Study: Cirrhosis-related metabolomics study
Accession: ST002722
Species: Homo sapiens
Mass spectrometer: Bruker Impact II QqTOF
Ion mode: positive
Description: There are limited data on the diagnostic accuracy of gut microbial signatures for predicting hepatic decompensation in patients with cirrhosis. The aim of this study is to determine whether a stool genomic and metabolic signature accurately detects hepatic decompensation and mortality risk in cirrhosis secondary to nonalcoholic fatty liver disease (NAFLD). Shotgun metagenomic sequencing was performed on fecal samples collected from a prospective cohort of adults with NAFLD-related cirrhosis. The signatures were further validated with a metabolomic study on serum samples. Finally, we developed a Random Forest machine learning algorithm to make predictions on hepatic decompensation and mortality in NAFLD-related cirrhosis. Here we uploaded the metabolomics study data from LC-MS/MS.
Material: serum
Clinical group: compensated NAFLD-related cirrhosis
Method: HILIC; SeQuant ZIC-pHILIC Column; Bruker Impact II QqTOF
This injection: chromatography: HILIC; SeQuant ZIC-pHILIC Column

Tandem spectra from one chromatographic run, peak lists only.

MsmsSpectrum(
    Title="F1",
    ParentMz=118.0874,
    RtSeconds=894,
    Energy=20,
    data={118.0868: 100}
)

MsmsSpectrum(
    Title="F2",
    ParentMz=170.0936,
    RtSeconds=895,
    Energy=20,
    data={96.0686: 100}
)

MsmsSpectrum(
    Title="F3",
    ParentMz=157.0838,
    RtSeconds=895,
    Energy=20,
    data={83.0603: 20, 93.0443: 14, 98.9756: 14, 110.0713: 100}
)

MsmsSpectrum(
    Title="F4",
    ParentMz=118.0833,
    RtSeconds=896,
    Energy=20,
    data={118.0868: 100}
)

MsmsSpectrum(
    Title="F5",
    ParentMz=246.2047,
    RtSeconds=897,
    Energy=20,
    data={88.0751: 31, 246.2059: 100}
)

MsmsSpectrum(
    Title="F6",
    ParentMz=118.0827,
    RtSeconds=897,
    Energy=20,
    data={118.0871: 100}
)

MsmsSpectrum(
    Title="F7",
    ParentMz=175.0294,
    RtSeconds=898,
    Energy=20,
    data={84.0810: 100}
)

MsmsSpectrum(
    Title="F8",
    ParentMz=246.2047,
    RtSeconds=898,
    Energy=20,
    data={246.2053: 100}
)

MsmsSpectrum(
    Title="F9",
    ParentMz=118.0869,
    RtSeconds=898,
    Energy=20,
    data={118.0864: 100}
)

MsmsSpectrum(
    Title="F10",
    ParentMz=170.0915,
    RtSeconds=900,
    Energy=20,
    data={96.0686: 100}
)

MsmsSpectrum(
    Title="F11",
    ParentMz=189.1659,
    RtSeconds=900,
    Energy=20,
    data={84.0808: 100, 130.0866: 54}
)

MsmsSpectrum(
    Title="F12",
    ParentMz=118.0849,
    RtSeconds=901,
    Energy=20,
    data={118.0863: 100}
)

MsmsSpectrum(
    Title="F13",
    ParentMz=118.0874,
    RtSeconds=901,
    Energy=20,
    data={118.0867: 100}
)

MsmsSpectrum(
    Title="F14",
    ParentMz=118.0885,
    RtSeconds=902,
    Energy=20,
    data={118.0867: 100}
)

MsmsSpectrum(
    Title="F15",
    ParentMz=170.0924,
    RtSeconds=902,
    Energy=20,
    data={96.0691: 100}
)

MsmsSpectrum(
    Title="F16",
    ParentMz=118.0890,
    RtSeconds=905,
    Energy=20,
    data={118.0863: 100}
)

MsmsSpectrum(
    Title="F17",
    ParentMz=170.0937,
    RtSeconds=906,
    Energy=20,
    data={96.0680: 100}
)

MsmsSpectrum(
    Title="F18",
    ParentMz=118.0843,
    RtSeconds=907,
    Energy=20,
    data={118.0874: 100}
)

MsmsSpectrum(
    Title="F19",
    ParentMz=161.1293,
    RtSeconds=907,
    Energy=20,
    data={84.0809: 100}
)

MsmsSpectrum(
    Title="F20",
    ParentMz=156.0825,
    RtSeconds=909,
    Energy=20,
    data={82.0526: 11, 83.0609: 18, 93.0453: 16, 98.9754: 11, 110.0716: 100}
)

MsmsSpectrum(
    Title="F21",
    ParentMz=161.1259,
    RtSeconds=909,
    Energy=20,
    data={84.0807: 100}
)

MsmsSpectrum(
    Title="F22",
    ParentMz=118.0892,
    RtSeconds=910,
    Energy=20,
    data={118.0869: 100}
)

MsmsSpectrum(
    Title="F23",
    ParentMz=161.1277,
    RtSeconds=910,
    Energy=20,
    data={84.0807: 100}
)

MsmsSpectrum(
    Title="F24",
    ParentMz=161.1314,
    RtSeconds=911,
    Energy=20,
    data={84.0803: 100}
)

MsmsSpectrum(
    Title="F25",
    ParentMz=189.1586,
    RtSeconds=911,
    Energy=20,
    data={84.0808: 100}
)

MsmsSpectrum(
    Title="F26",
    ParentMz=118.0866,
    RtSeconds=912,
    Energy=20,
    data={118.0867: 100}
)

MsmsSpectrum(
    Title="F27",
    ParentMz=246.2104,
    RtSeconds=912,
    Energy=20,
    data={88.0752: 100}
)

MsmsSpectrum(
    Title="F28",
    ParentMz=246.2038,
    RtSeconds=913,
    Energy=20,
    data={88.0755: 32, 246.2061: 100}
)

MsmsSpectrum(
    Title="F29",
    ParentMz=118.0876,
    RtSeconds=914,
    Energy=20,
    data={72.0802: 27, 118.0868: 100}
)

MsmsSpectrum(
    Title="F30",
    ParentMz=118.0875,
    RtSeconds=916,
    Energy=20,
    data={118.0869: 100}
)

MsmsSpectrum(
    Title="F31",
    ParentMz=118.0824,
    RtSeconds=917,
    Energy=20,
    data={118.0870: 100}
)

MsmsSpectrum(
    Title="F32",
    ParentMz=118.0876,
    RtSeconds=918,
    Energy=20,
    data={118.0862: 100}
)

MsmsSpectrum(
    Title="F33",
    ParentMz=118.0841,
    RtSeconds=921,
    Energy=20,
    data={118.0865: 100}
)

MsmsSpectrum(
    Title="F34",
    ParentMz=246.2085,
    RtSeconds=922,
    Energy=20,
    data={88.0758: 28, 246.2064: 100}
)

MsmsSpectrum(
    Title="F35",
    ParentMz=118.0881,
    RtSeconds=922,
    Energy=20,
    data={118.0863: 100}
)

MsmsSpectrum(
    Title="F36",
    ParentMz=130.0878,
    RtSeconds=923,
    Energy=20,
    data={84.0808: 100}
)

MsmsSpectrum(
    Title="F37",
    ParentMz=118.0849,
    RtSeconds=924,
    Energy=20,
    data={118.0866: 100}
)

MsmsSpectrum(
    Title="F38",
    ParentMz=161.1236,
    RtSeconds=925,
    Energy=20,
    data={67.0541: 7, 84.0806: 100, 98.0960: 11, 130.0869: 37}
)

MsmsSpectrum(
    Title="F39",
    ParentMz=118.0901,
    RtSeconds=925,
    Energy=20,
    data={118.0866: 100}
)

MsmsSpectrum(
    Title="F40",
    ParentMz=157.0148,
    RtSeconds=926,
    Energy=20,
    data={83.0608: 15, 93.0443: 13, 95.0603: 12, 98.9753: 23, 110.0710: 100}
)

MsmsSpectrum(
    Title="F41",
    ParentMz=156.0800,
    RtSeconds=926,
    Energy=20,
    data={82.0522: 14, 83.0605: 27, 93.0440: 19, 98.9750: 15, 110.0716: 100}
)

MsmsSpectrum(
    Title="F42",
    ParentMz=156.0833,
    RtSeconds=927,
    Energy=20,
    data={83.0606: 22, 93.0440: 11, 98.9763: 19, 110.0716: 100}
)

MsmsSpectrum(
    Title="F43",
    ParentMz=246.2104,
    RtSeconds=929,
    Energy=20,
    data={246.2068: 100}
)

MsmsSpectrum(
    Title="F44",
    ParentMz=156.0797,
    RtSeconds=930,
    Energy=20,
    data={83.0605: 34, 98.9759: 16, 110.0717: 100}
)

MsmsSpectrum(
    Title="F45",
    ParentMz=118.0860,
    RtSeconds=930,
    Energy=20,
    data={118.0862: 100}
)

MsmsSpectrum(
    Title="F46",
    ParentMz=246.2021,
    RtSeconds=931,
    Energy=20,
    data={88.0757: 100, 106.0860: 81}
)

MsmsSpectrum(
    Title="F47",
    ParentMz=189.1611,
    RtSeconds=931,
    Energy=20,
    data={84.0808: 100}
)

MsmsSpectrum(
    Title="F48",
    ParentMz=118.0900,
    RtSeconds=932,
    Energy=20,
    data={118.0866: 100}
)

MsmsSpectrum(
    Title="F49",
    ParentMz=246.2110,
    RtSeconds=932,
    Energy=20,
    data={246.2063: 100}
)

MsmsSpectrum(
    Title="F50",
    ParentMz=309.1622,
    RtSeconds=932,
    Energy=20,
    data={309.1640: 100}
)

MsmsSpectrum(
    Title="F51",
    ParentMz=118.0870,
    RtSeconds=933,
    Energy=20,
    data={118.0864: 100}
)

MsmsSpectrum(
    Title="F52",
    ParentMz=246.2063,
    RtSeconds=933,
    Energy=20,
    data={88.0760: 23, 246.2070: 100}
)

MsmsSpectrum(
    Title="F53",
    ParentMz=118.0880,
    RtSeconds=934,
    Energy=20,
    data={118.0864: 100}
)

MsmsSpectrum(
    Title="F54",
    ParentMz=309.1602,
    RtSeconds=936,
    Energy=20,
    data={84.0808: 100, 128.0702: 55, 225.1246: 58, 273.1441: 87, 291.1557: 68}
)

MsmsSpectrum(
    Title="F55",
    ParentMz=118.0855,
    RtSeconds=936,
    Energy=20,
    data={118.0871: 100}
)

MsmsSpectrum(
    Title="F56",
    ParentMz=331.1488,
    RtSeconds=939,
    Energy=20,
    data={331.1441: 100}
)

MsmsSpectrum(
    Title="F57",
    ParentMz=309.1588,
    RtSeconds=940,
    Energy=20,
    data={84.0808: 100, 128.0705: 61, 130.0857: 36, 225.1242: 40, 273.1434: 64, 291.1549: 41}
)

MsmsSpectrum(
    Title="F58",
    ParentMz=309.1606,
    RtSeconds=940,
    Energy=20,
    data={84.0806: 100, 128.0711: 51, 130.0862: 35, 225.1220: 50, 273.1445: 66, 291.1563: 42}
)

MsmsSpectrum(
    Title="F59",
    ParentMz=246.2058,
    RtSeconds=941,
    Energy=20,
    data={228.1964: 21, 246.2075: 100}
)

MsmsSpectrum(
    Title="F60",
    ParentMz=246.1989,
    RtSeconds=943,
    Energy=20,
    data={246.2060: 100}
)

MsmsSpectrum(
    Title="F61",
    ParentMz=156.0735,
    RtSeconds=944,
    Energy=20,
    data={83.0595: 15, 98.9757: 20, 110.0710: 100}
)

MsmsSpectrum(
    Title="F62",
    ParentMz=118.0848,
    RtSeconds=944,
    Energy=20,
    data={118.0863: 100}
)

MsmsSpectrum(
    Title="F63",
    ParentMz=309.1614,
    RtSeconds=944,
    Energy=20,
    data={84.0807: 84, 128.0708: 59, 130.0871: 39, 225.1230: 42, 273.1432: 46, 291.1545: 25, 309.1645: 100}
)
